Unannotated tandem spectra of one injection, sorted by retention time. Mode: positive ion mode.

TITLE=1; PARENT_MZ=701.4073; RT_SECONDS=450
M/Z	Rel. Int.
85.029	3
111.041	3
154.134	3
168.039	3
184.074	36
190.990	3
208.163	3
216.059	3
291.969	3
298.091	4
315.105	40
320.960	3
335.361	3
357.191	4
374.095	3
391.312	3
393.126	3
409.293	38
465.242	4
483.241	3
503.249	17
505.257	3
515.184	3
529.260	3
539.771	3
548.257	3
555.350	14
558.349	4
570.277	7
579.696	3
604.225	3
628.847	3
644.013	6
680.441	3
699.375	3
701.407	100

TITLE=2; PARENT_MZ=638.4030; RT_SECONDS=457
M/Z	Rel. Int.
86.093	4
171.104	5
184.072	100
185.073	12
199.144	3
227.127	7
230.245	3
235.897	3
259.030	3
280.889	2
283.258	3
297.029	3
305.235	4
313.963	2
322.243	2
327.287	3
361.294	3
373.021	3
374.293	2
397.759	3
404.199	2
413.369	2
432.072	2
459.210	4
465.230	5
479.883	3
497.381	9
499.315	3
506.361	2
513.281	3
523.406	2
540.258	4
608.333	3
625.602	2
636.425	8
638.399	10

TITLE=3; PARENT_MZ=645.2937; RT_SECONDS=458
M/Z	Rel. Int.
105.070	3
121.011	5
138.103	3
156.142	3
184.073	13
224.147	2
238.973	2
244.190	2
286.990	86
303.217	3
310.048	2
324.221	2
336.764	3
354.115	3
365.020	2
374.229	3
449.235	2
454.321	2
465.234	100
499.020	2
507.365	3
511.403	2
627.270	2
645.298	45

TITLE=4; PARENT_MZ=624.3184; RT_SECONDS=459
M/Z	Rel. Int.
265.009	3
283.019	9
341.305	6
393.970	3
443.253	7
444.257	2
461.265	3
475.995	3
477.988	5
540.004	11
541.009	2
558.019	4
622.029	100
624.319	6

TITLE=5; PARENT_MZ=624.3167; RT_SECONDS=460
M/Z	Rel. Int.
203.051	2
265.008	3
283.018	7
341.304	5
393.970	4
443.254	4
455.989	2
475.996	3
477.989	5
540.006	11
558.015	4
622.029	100
624.318	3

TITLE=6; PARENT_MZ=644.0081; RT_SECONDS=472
M/Z	Rel. Int.
64.974	5
86.095	13
121.010	14
127.975	5
138.030	5
155.074	5
179.971	4
184.072	100
190.814	5
212.088	5
215.128	5
227.091	5
231.980	5
239.151	5
240.230	5
247.044	7
271.158	5
276.194	5
294.172	8
297.160	5
324.218	5
342.312	5
352.846	5
355.286	4
373.301	7
388.275	5
418.332	5
469.266	4
494.273	5
521.262	4
527.147	4
554.324	10
565.122	5
623.618	6
631.262	6
641.460	6

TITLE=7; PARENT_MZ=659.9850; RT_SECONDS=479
M/Z	Rel. Int.
86.093	12
115.115	5
147.110	8
184.073	100
214.152	5
255.118	6
273.217	5
295.176	6
311.146	5
327.233	6
339.282	9
346.238	7
377.327	8
387.252	5
412.720	5
418.708	5
425.227	6
446.863	5
455.099	5
465.237	6
478.326	5
497.975	6
506.148	5
513.242	5
532.238	8
546.389	5
555.493	6
557.792	5
559.366	6
572.337	6
616.173	5
622.023	8
639.802	6
658.367	12

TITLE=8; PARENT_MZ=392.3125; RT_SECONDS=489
M/Z	Rel. Int.
93.044	4
108.080	4
122.057	4
132.012	4
136.070	7
149.019	12
170.994	4
184.073	13
197.090	4
213.153	3
231.979	3
238.873	3
243.127	4
251.181	4
262.176	100
263.182	14
295.196	5
329.180	4
375.308	4

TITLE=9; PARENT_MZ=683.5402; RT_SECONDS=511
M/Z	Rel. Int.
118.081	7
148.085	9
184.072	76
192.058	7
197.944	5
221.189	6
237.115	6
250.204	6
282.139	8
297.018	6
312.141	5
321.167	6
328.161	6
353.266	100
356.106	6
357.145	5
361.224	6
379.240	7
397.066	6
419.737	6
433.228	11
460.975	6
477.390	6
498.791	7
503.374	5
555.938	5
560.398	5
567.523	5
586.292	6
596.125	6
627.353	14
647.354	5
680.427	7

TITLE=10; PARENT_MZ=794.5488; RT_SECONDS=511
M/Z	Rel. Int.
71.084	5
95.084	6
123.115	4
151.111	10
179.143	3
184.072	100
185.075	7
195.139	9
249.218	4
259.203	4
267.266	7
277.214	11
295.226	5
310.308	5
341.304	12
351.253	7
352.258	5
392.183	6
495.402	13
519.440	5
535.434	69
536.439	27
599.502	6
611.463	21
612.468	5
616.497	4
617.516	41
618.514	22
635.521	20
636.531	9
659.444	4
735.456	14
755.547	4
758.536	4
773.549	5
776.538	4

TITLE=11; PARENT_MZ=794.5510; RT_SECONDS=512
M/Z	Rel. Int.
67.052	4
86.094	5
109.100	4
123.114	5
146.978	3
151.113	4
184.072	100
195.136	4
238.180	5
259.204	6
267.271	7
277.215	12
295.226	6
310.314	4
320.260	3
341.306	12
351.252	11
495.405	27
496.410	9
535.436	61
537.447	7
611.466	26
612.465	8
617.513	40
618.518	16
635.526	25
636.527	10
637.536	5
658.446	7
676.457	4
735.452	17
737.465	3
739.490	4
758.533	4
759.538	4
792.562	5

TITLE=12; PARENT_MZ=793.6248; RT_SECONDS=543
M/Z	Rel. Int.
81.017	14
86.096	2
94.025	6
108.041	2
122.056	2
137.079	3
150.088	8
164.105	9
165.109	2
178.121	11
184.072	32
192.134	10
204.085	4
206.152	6
220.167	8
221.174	100
222.179	15
248.161	5
249.167	3
250.177	91
251.181	14
266.172	29
362.302	10
406.292	11
407.293	2
408.307	10

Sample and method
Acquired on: impact
Study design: Pseudomonas aeruginosa PAO1 was grown statically for 72 h in synthetic cystic fibrosis sputum medium (SCFM1) with or without 0.5% porcine gastric mucin. The study asks how mucin changes secondary metabolite production, including siderophores. Uninoculated medium controls and standard mixes were also run.
Time: 72 h
Run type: medium control
Medium: SCFM1 with 0.5% porcine gastric mucin
Data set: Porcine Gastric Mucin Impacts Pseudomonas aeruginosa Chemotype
